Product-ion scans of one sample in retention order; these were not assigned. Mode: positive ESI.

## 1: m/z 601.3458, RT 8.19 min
97.056 6
419.168 6
511.337 6
527.385 6
548.360 7
598.386 6
599.322 14
599.395 9
599.511 9
601.340 100

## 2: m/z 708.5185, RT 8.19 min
383.137 37
439.201 75
495.261 100
496.266 32
551.327 63
607.390 65
609.389 23
663.444 49
664.451 24
687.471 28

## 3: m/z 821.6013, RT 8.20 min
158.097 27
161.107 49
162.125 21
163.123 16
569.382 13
685.428 60
686.437 37
687.440 15
818.588 13
821.593 100

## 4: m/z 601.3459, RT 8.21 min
137.134 4
177.105 4
199.171 5
388.239 5
468.472 5
571.573 4
598.477 4
599.321 5
599.388 6
601.338 100

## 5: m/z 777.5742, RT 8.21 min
116.105 16
170.088 7
251.072 9
439.194 12
441.202 7
495.261 26
551.325 8
607.391 17
774.516 10
777.567 100

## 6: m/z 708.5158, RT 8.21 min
383.145 73
439.201 67
440.203 38
495.258 100
496.266 53
551.315 64
552.321 35
607.383 44
647.402 38
663.440 90

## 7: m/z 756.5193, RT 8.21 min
94.063 19
656.322 12
685.429 18
686.438 11
696.347 18
697.346 11
711.374 40
712.380 100
713.381 41
714.379 9

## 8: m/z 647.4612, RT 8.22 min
101.059 46
147.115 93
189.158 42
291.115 99
347.168 59
348.180 81
441.290 100
505.412 42
575.391 47
603.344 44

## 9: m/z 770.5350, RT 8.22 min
101.065 12
108.080 100
109.076 49
115.072 12
496.260 16
542.390 13
551.317 15
685.435 47
686.436 20
767.511 12

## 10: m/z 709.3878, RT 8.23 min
383.135 35
439.200 94
440.205 28
495.264 100
496.267 49
497.267 27
551.330 37
607.387 36
687.475 25
709.379 32

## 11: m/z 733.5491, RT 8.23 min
495.261 8
593.346 7
647.407 18
648.421 8
650.411 8
663.448 10
691.410 9
691.906 8
730.494 9
733.543 100

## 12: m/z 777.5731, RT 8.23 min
297.070 14
439.201 30
495.259 62
495.314 14
496.265 23
551.317 31
552.328 16
607.387 27
774.523 20
777.571 100

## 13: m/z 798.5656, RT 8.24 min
107.073 17
134.099 36
136.017 14
136.110 100
137.107 72
538.023 12
551.352 16
774.494 13
780.010 12
796.549 13

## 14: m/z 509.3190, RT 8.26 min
250.801 18
273.927 15
307.783 16
318.792 15
338.329 17
392.850 15
470.387 17
506.337 34
507.335 28
509.315 100

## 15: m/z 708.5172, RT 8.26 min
384.139 28
439.202 76
440.199 30
495.266 100
496.262 32
551.323 60
552.330 38
607.388 31
608.394 39
687.467 34

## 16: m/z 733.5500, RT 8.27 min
439.190 62
495.257 71
551.313 82
647.419 100
663.455 54
688.454 55
689.437 64
691.921 60
720.364 60
721.376 58

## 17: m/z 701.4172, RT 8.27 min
285.017 34
299.060 100
300.780 36
341.013 65
355.071 55
356.067 42
359.024 37
361.327 92
699.448 50
701.414 77

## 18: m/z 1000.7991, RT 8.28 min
439.202 20
440.205 7
495.264 100
496.268 29
551.326 60
552.329 21
607.388 62
608.392 28
663.452 48
664.455 23

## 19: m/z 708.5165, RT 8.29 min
327.079 23
383.140 28
439.204 94
495.260 100
496.264 37
551.326 41
552.331 25
607.378 52
608.381 39
663.428 31

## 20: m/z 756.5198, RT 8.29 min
94.065 25
685.437 16
686.432 14
695.355 15
696.349 14
697.354 15
711.380 19
712.380 100
713.382 19
714.386 14

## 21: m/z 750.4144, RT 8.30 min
653.315 6
685.428 10
693.346 19
694.346 11
695.342 10
696.344 5
709.377 100
710.379 47
711.375 51
712.378 20

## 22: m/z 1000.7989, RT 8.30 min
439.202 32
440.207 13
495.262 100
496.267 39
551.324 84
552.329 35
607.390 61
608.390 25
663.449 67
664.452 27

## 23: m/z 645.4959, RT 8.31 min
88.083 7
94.131 8
127.074 7
291.113 9
347.183 10
478.419 9
487.889 7
592.115 7
641.674 7
645.488 100

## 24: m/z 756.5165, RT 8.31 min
94.065 8
685.434 40
686.432 18
695.351 10
696.347 15
697.353 10
711.373 31
712.376 100
713.386 41
714.393 9

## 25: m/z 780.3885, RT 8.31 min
107.072 7
122.095 100
123.092 8
279.075 10
306.089 24
307.096 18
495.265 8
561.382 6
777.560 6
778.374 7

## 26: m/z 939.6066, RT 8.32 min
232.098 63
274.174 81
275.148 65
277.176 100
280.129 51
280.201 48
488.318 49
685.417 99
937.632 50
939.593 68

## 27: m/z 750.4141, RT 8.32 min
653.318 6
685.433 7
693.346 27
694.350 14
695.346 15
696.349 8
709.377 100
710.381 43
711.378 57
712.382 25

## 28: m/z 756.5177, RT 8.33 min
94.065 27
490.179 11
685.430 63
686.429 17
687.439 14
696.339 16
711.372 32
712.383 100
713.383 44
714.378 12

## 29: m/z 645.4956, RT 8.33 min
59.957 18
147.118 33
235.055 29
318.059 20
393.216 20
625.737 19
642.376 19
642.421 19
642.926 25
645.486 100

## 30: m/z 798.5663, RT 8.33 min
121.087 17
134.094 19
136.110 100
137.109 28
138.106 14
439.212 12
495.259 10
551.342 11
795.547 18
796.547 12

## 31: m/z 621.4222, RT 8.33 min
115.076 10
255.099 12
277.108 11
446.014 10
508.329 11
541.843 12
618.320 12
618.442 13
619.407 24
621.416 100

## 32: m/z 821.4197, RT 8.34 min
158.093 51
159.097 26
161.106 70
162.125 15
164.142 18
257.936 13
409.271 14
495.259 19
685.428 100
686.437 59

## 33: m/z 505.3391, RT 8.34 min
105.068 58
169.082 70
173.133 61
215.119 59
251.039 100
288.924 73
303.298 86
315.088 62
389.240 57
391.198 61

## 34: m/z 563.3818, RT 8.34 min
147.120 13
278.173 14
416.766 13
470.240 13
520.490 12
521.369 13
560.449 13
561.393 42
561.859 15
563.374 100

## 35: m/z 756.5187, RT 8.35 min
94.065 43
95.069 12
685.427 46
686.433 29
695.354 13
696.349 22
711.375 31
712.380 100
713.383 49
714.363 9

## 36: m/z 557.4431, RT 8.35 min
172.067 5
257.090 5
494.411 7
507.406 6
523.287 5
529.754 5
539.146 5
555.185 6
555.429 6
557.435 100

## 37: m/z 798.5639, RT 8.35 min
134.095 16
136.112 100
137.109 33
138.107 16
495.270 26
551.319 12
552.336 13
663.462 11
685.423 14
796.557 14

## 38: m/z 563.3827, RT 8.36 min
119.086 52
213.106 42
295.121 44
302.124 59
329.195 42
417.730 46
490.313 47
539.381 48
560.461 100
561.383 80

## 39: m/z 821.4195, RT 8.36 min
158.095 48
158.154 16
161.106 30
162.126 31
164.139 17
495.270 17
607.390 18
685.429 100
686.438 31
687.444 18

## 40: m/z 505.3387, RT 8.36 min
127.034 20
193.153 14
232.065 15
251.044 17
274.896 14
305.155 22
340.324 15
460.353 14
503.817 14
505.336 100

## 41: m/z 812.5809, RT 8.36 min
106.070 17
147.089 65
148.110 33
149.104 32
150.129 100
151.124 40
609.400 17
685.444 25
809.522 18
811.052 16

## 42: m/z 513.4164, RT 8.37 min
119.086 13
172.861 17
196.060 13
211.181 13
248.771 13
281.215 12
312.796 13
358.079 14
408.784 13
513.411 100

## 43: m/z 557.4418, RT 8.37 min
121.058 19
208.012 18
226.937 19
286.099 20
319.172 22
377.224 19
473.350 23
476.793 20
554.365 20
557.434 100

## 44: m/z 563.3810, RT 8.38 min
133.085 32
212.967 30
335.301 28
481.250 35
495.279 28
525.215 36
548.326 30
560.384 28
561.375 100
561.491 28

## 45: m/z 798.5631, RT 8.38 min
133.072 24
134.095 14
135.096 15
136.111 100
137.108 85
138.093 17
438.272 14
685.449 14
686.422 14
795.550 16

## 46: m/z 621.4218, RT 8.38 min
190.790 68
224.941 71
308.048 94
398.142 68
402.223 86
578.307 71
618.445 66
619.372 65
619.413 100
619.470 65

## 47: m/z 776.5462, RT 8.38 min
114.091 31
383.148 32
439.194 31
495.261 60
496.275 29
552.320 34
607.384 100
608.387 35
663.453 33
773.361 28

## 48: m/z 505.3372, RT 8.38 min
205.899 19
221.113 25
239.150 19
240.148 18
274.118 24
276.062 19
336.220 23
461.327 21
502.377 35
505.332 100

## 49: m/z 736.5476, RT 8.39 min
186.123 65
233.179 69
265.970 67
342.729 70
439.203 88
495.250 66
647.398 66
663.431 100
706.469 70
733.545 87

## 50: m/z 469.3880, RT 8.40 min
55.892 24
107.081 23
120.077 30
145.905 22
185.108 22
189.070 30
201.148 26
249.132 23
318.809 32
469.383 100

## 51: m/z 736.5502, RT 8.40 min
87.070 53
220.190 52
276.191 49
416.240 62
459.302 49
495.272 100
497.264 52
551.336 52
608.391 57
733.544 56

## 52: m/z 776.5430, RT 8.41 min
383.134 44
439.202 54
440.209 54
460.135 41
495.264 100
496.259 63
551.327 100
552.327 66
607.395 92
663.440 41

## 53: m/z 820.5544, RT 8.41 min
156.080 54
158.093 82
159.098 36
161.105 91
226.945 30
409.263 27
685.430 100
686.433 69
706.542 28
816.558 25

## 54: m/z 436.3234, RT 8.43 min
351.229 24
364.223 25
365.226 36
380.257 100
381.258 32
404.253 30
406.269 30
420.286 53
421.299 33
422.280 31

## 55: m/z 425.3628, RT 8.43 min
49.960 11
220.181 11
391.260 12
392.252 13
393.266 14
407.294 45
408.290 17
408.323 12
423.322 100
425.357 39

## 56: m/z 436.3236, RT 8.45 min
324.204 4
351.215 5
364.227 7
380.257 17
406.269 4
407.281 4
420.289 8
421.287 7
422.282 5
436.318 100

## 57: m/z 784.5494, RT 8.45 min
107.072 5
122.096 100
123.095 25
124.085 23
439.201 10
495.258 16
496.260 10
551.321 12
607.387 11
608.381 5

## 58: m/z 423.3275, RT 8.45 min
268.313 17
321.766 17
345.154 33
353.680 19
354.686 22
363.265 26
391.269 24
407.281 35
421.256 18
423.321 100

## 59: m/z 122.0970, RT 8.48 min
93.055 18
94.067 7
99.906 27
106.066 40
107.072 100
108.076 18
122.094 57

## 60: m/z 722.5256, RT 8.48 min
383.140 5
439.207 6
495.261 12
551.329 8
552.333 4
607.389 9
663.452 6
685.434 100
685.514 6
686.435 28

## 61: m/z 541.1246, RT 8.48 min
151.043 64
300.063 66
327.951 66
376.305 70
474.285 74
498.363 70
510.099 68
538.340 88
539.350 100
539.409 81

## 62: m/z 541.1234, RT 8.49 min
82.006 14
94.065 14
123.988 12
151.123 13
281.042 12
385.182 14
410.387 13
473.344 13
539.398 20
541.117 100

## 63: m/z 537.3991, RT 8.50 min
149.043 72
225.040 41
281.048 100
299.055 85
300.072 50
326.971 44
327.967 30
328.968 28
342.995 31
537.396 65

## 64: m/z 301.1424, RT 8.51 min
117.973 49
158.097 73
174.832 48
185.119 100
185.884 54
198.128 50
212.235 76
262.080 47
289.164 45
299.221 45

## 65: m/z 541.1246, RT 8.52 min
94.063 60
146.112 61
159.109 58
255.987 62
441.203 71
476.363 63
497.273 71
538.387 83
539.345 100
539.396 67

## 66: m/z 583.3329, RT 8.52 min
109.097 54
167.013 25
210.092 31
254.178 26
437.281 31
496.316 27
497.271 33
581.354 60
581.526 51
583.326 100

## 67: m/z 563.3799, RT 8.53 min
122.102 23
226.954 23
273.169 19
449.223 23
450.207 22
450.236 28
561.369 22
561.389 36
561.402 60
563.373 100

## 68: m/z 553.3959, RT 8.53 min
187.807 27
226.951 26
243.165 25
323.736 30
401.477 27
542.246 25
550.622 100
551.375 29
551.621 61
551.825 26

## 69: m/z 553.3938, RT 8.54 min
107.967 8
123.110 7
236.055 7
333.267 8
405.131 7
538.550 10
550.623 27
551.364 15
551.635 12
553.386 100

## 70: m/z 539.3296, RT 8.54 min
310.158 10
441.212 25
442.212 21
497.276 100
497.374 9
498.281 65
499.291 15
537.398 17
537.622 7
539.323 13

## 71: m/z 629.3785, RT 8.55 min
109.078 6
175.135 6
229.010 6
252.880 7
294.687 7
307.092 6
419.244 7
627.341 6
627.550 6
629.369 100

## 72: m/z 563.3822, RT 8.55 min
302.211 17
307.106 19
310.302 15
363.165 29
364.170 14
506.295 12
523.347 12
560.888 12
561.383 30
563.376 100

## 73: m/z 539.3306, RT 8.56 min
385.148 5
441.215 23
442.215 8
443.218 5
497.276 100
498.278 34
499.284 10
537.351 4
537.395 5
539.324 12

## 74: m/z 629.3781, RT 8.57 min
169.191 5
182.120 6
275.114 5
285.205 5
307.108 6
416.466 5
419.239 6
625.394 7
627.370 5
629.371 100

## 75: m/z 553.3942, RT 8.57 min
198.972 20
214.116 19
297.328 20
300.163 20
306.203 21
440.450 21
550.628 49
551.360 58
551.634 52
553.387 100

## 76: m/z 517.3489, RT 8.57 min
171.133 16
251.047 100
252.049 23
307.107 32
308.108 36
363.169 46
364.176 22
514.406 22
515.355 37
515.399 17

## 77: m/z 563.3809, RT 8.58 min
135.003 10
151.145 11
163.149 11
302.727 12
326.194 10
456.667 13
481.333 11
521.991 10
561.398 38
563.378 100

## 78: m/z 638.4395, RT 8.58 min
122.096 100
123.090 45
124.089 35
199.090 25
240.115 21
307.109 28
363.174 28
444.784 25
514.727 26
635.429 22

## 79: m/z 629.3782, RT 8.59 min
108.079 5
159.967 5
197.977 5
384.146 5
446.710 6
473.822 6
522.356 5
559.490 5
627.369 5
629.374 100

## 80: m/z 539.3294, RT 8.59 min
147.118 47
184.883 62
208.107 53
284.034 66
299.045 45
441.212 66
497.283 93
498.289 63
537.346 56
537.399 100

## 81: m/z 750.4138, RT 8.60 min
157.108 10
277.172 9
656.329 9
693.345 23
694.357 21
695.337 17
709.377 100
710.380 40
711.383 48
712.372 27

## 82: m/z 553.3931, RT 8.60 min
157.105 22
177.167 21
447.286 23
511.389 29
544.401 21
550.516 31
550.616 88
551.374 78
551.444 29
553.392 100

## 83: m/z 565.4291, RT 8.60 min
188.985 13
226.950 28
292.877 12
332.309 14
398.246 17
543.306 13
547.345 14
562.583 12
563.379 74
565.426 100

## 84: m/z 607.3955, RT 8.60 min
240.958 44
242.958 37
281.043 43
327.076 36
328.086 55
383.144 41
439.203 100
440.202 36
495.266 61
605.419 61

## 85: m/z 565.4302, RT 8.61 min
112.861 12
121.087 10
226.959 14
310.324 11
326.220 12
414.257 12
524.332 11
562.874 12
563.378 100
563.459 11

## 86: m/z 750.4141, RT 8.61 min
315.056 15
333.068 14
387.195 13
693.341 25
695.365 22
709.379 100
710.386 67
711.373 78
712.379 36
713.369 15

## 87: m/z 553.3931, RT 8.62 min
167.001 24
286.181 24
298.348 39
339.257 28
369.208 27
532.674 29
550.630 100
551.361 39
551.630 84
553.391 82

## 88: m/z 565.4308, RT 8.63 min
108.089 12
117.088 16
139.071 14
158.964 18
331.087 14
352.172 12
387.268 14
562.373 15
563.379 100
565.423 59

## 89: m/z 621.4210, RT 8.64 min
56.947 21
117.092 25
129.989 25
455.196 21
480.949 22
495.267 29
539.345 22
618.437 62
619.404 50
621.414 100

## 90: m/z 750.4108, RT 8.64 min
143.142 17
173.131 14
415.411 15
653.328 14
693.350 30
695.350 15
709.383 100
710.381 62
711.378 56
712.374 23

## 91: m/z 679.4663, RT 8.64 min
158.961 16
226.951 19
238.222 17
247.195 17
252.882 18
467.448 17
495.272 57
677.448 32
677.486 40
679.457 100

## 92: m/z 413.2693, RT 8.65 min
121.098 91
207.180 89
208.061 93
239.822 76
268.121 82
282.144 93
326.223 75
368.076 87
394.295 91
398.345 100

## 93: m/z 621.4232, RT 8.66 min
129.985 17
148.941 17
226.014 19
230.171 18
244.023 18
536.446 17
579.348 22
618.563 22
619.412 41
621.416 100

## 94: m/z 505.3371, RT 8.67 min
123.090 15
129.985 11
147.120 12
238.148 11
314.863 12
410.198 12
465.311 18
503.245 11
503.311 22
505.332 100

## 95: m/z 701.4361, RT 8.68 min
158.961 22
198.950 14
373.214 13
375.232 13
429.318 14
435.788 16
438.293 15
645.354 26
698.971 15
701.432 100

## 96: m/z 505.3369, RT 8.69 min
185.885 83
213.167 91
225.933 90
240.290 90
242.108 83
247.236 83
333.314 98
463.306 90
474.800 84
495.204 100

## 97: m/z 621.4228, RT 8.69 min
155.063 13
226.957 14
311.324 15
385.249 15
409.122 13
458.987 16
574.866 16
619.413 22
619.509 13
621.419 100

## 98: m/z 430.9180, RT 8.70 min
129.997 20
131.086 21
140.065 23
158.960 26
189.158 23
200.139 22
226.128 19
252.142 24
390.297 19
429.320 100

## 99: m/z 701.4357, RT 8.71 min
128.948 7
175.093 6
226.954 9
293.135 6
403.226 6
426.190 7
565.430 7
635.384 6
655.407 6
701.428 100

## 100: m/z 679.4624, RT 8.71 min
343.066 22
439.201 30
455.192 31
512.271 34
567.304 25
623.394 27
624.387 32
677.401 25
677.463 34
679.459 100

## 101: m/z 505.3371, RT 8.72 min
169.010 16
184.884 15
243.117 17
253.189 15
297.139 15
441.336 16
465.153 15
467.328 15
503.435 18
505.334 100

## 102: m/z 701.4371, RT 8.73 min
133.085 75
138.152 78
141.987 65
158.962 95
158.994 70
277.118 96
316.177 70
617.425 66
698.473 89
699.450 100

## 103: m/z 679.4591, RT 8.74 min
343.071 26
399.138 26
455.174 24
455.200 31
456.198 16
495.263 17
511.260 50
677.442 17
677.480 22
679.458 100

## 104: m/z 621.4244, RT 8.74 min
168.005 46
235.880 49
236.982 49
242.973 47
273.140 49
340.355 51
363.993 52
455.199 53
490.220 62
619.395 100

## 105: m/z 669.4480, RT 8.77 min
118.094 25
164.068 27
184.892 23
226.945 51
312.294 27
594.355 26
641.937 24
667.443 30
667.787 27
669.438 100

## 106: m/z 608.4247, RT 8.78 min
147.061 42
149.045 20
197.975 19
221.085 22
266.994 36
281.050 42
285.006 41
299.059 25
355.069 18
608.420 100

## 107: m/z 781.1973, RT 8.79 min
107.073 50
122.096 32
137.111 32
265.952 44
387.904 37
607.394 37
667.412 32
779.193 41
779.519 43
781.186 100

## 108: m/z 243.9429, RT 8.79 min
129.089 40
136.978 39
171.101 44
172.109 100
183.124 40
184.106 69
185.120 38
194.806 40
211.058 37
226.123 37

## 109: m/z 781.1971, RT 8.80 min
107.975 53
122.097 75
123.099 54
226.951 67
265.957 72
301.048 65
359.025 59
415.237 59
608.416 56
779.520 100

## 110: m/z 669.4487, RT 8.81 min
132.991 12
265.954 11
400.800 11
504.322 11
535.520 12
643.765 14
657.682 12
666.449 16
667.776 14
669.447 100

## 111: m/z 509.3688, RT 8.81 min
134.998 49
172.856 52
176.106 51
210.127 60
250.117 48
270.188 54
339.114 54
348.250 51
372.212 57
507.331 100

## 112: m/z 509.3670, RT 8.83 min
172.145 26
210.150 21
244.997 20
272.824 25
275.808 21
315.124 20
441.395 22
505.319 25
506.340 23
509.366 100

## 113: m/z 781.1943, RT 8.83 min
223.063 25
283.048 27
286.005 23
299.062 30
430.086 27
493.324 23
608.399 27
693.044 23
779.030 32
781.191 100

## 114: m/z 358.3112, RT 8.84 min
154.064 8
171.115 7
216.141 8
242.155 7
302.239 8
328.260 10
329.266 7
342.279 51
343.278 21
358.307 100

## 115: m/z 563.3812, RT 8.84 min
134.993 25
155.078 15
226.951 26
384.754 16
419.099 15
561.006 16
561.327 15
561.400 28
561.446 18
563.377 100

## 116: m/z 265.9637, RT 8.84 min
122.030 46
158.916 58
171.102 49
182.086 56
198.117 100
224.121 57
237.132 47
250.136 58
250.161 51
264.175 50

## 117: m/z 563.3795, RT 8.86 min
215.788 12
226.950 14
371.237 11
437.406 12
521.383 14
560.387 14
561.366 20
561.397 11
561.492 14
563.377 100

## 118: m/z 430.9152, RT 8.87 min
129.988 28
186.093 33
203.180 28
226.973 32
239.129 28
290.259 35
313.290 35
387.233 30
410.396 30
429.319 100

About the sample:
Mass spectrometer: maXis
Preparation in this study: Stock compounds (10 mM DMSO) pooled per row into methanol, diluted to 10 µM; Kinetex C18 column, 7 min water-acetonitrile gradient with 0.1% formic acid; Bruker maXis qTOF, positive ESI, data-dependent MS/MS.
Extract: methanol
Run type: standard
Dose: 10 µM
Data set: NIH Pharmacologically Active Library
